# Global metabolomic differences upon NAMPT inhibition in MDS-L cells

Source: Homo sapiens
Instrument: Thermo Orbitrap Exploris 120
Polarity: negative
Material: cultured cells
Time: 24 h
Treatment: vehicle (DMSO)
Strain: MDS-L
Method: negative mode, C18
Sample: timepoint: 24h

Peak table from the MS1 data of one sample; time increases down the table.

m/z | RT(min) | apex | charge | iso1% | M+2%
392.317 | 3.35 | 4.5e4 | - | - | -
95.025 | 3.35 | 2.7e4 | - | - | -
678.552 | 3.35 | 7.4e4 | - | - | -
116.912 | 3.35 | 3.7e4 | - | - | -
679.317 | 3.35 | 3.3e4 | - | - | -
671.297 | 3.35 | 3.2e4 | - | - | -
116.952 | 3.36 | 4.0e4 | - | - | -
99.045 | 3.36 | 3.7e4 | - | - | -
371.138 | 3.36 | 3.5e4 | - | - | -
317.161 | 3.36 | 3.3e4 | - | - | -
155.866 | 3.36 | 7.6e4 | - | - | -
241.996 | 3.36 | 4.7e4 | - | - | -
321.211 | 3.36 | 4.4e4 | - | - | -
478.390 | 3.36 | 4.1e4 | - | - | -
571.326 | 3.36 | 4.0e4 | - | - | -
116.964 | 3.36 | 3.9e4 | - | - | -
531.065 | 3.36 | 3.8e4 | - | - | -
173.118 | 3.36 | 3.3e4 | - | - | -
687.578 | 3.36 | 2.8e4 | - | - | -
307.195 | 3.37 | 5.3e4 | - | - | -
367.215 | 3.37 | 4.6e4 | - | - | -
257.139 | 3.37 | 4.2e4 | - | - | -
369.259 | 3.37 | 3.9e4 | - | - | -
705.571 | 3.37 | 3.6e4 | - | - | -
147.019 | 3.37 | 3.6e4 | - | - | -
618.485 | 3.37 | 3.6e4 | - | - | -
113.061 | 3.37 | 3.6e4 | - | - | -
276.054 | 3.37 | 3.4e4 | - | - | -
886.553 | 3.37 | 3.2e4 | - | - | -
171.832 | 3.37 | 3.0e4 | - | - | -
289.129 | 3.37 | 2.7e4 | - | - | -
227.074 | 3.37 | 3.9e4 | - | - | -
221.800 | 3.37 | 3.4e4 | - | - | -
117.020 | 3.37 | 3.3e4 | - | - | -
157.872 | 3.37 | 3.3e4 | - | - | -
258.845 | 3.37 | 3.0e4 | - | - | -
249.153 | 3.37 | 3.6e4 | - | - | -
513.365 | 3.37 | 3.5e4 | - | - | -
183.066 | 3.37 | 3.5e4 | - | - | -
201.041 | 3.37 | 3.4e4 | - | - | -
243.160 | 3.38 | 4.0e4 | - | - | -
116.951 | 3.38 | 2.7e4 | - | - | -
295.264 | 3.38 | 1.5e5 | 1 | 21 | -
255.088 | 3.38 | 7.3e4 | - | - | -
538.377 | 3.38 | 3.5e4 | - | - | -
137.987 | 3.39 | 3.8e4 | - | - | -
185.045 | 3.39 | 2.9e4 | - | - | -
570.331 | 3.39 | 2.8e4 | - | - | -
163.912 | 3.39 | 3.5e4 | - | - | -
96.009 | 3.39 | 3.3e4 | - | - | -
536.406 | 3.40 | 3.2e4 | - | - | -
755.526 | 3.40 | 2.8e4 | - | - | -
792.576 | 3.40 | 6.7e4 | 1 | 38 | -
306.201 | 3.40 | 6.2e4 | - | - | -
367.270 | 3.40 | 5.2e4 | - | - | -
155.071 | 3.40 | 3.5e4 | - | - | -
82.029 | 3.40 | 2.7e4 | - | - | -
83.025 | 3.41 | 1.1e5 | - | - | -
239.060 | 3.41 | 4.3e4 | - | - | -
116.943 | 3.41 | 4.1e4 | - | - | -
517.394 | 3.41 | 3.8e4 | - | - | -
297.244 | 3.41 | 3.6e4 | - | - | -
351.221 | 3.41 | 2.9e4 | - | - | -
392.317 | 3.41 | 3.8e4 | - | - | -
459.327 | 3.41 | 3.6e4 | - | - | -
183.005 | 3.41 | 3.1e4 | - | - | -
401.141 | 3.41 | 3.0e4 | - | - | -
301.129 | 3.41 | 3.0e4 | - | - | -
837.486 | 3.41 | 2.8e4 | - | - | -
211.988 | 3.41 | 2.8e4 | - | - | -
145.087 | 3.41 | 2.7e4 | - | - | -
285.135 | 3.41 | 2.7e4 | - | - | -
185.045 | 3.42 | 3.8e4 | - | - | -
513.355 | 3.42 | 3.5e4 | - | - | -
136.991 | 3.42 | 3.3e4 | - | - | -
273.075 | 3.42 | 3.0e4 | - | - | -
132.923 | 3.42 | 2.8e4 | - | - | -
201.906 | 3.43 | 2.3e5 | - | - | -
135.043 | 3.43 | 3.4e4 | - | - | -
99.045 | 3.43 | 3.1e4 | - | - | -
354.204 | 3.43 | 3.8e4 | - | - | -
119.024 | 3.43 | 3.0e4 | - | - | -
745.503 | 3.44 | 7.3e4 | - | - | -
196.029 | 3.44 | 4.9e4 | - | - | -
116.964 | 3.44 | 4.0e4 | - | - | -
272.820 | 3.44 | 3.6e4 | - | - | -
119.947 | 3.44 | 1.3e5 | - | - | -
677.550 | 3.44 | 1.1e5 | - | - | -
288.778 | 3.44 | 6.1e4 | - | - | -
80.002 | 3.44 | 4.4e4 | - | - | -
126.905 | 3.44 | 3.8e4 | - | - | -
157.872 | 3.44 | 3.8e4 | - | - | -
261.098 | 3.44 | 3.4e4 | - | - | -
98.025 | 3.44 | 3.0e4 | - | - | -
122.976 | 3.45 | 4.9e4 | - | - | -
116.911 | 3.45 | 3.6e4 | - | - | -
116.905 | 3.45 | 3.0e4 | - | - | -
71.014 | 3.45 | 3.0e4 | - | - | -
171.832 | 3.45 | 4.7e4 | - | - | -
116.946 | 3.45 | 4.2e4 | - | - | -
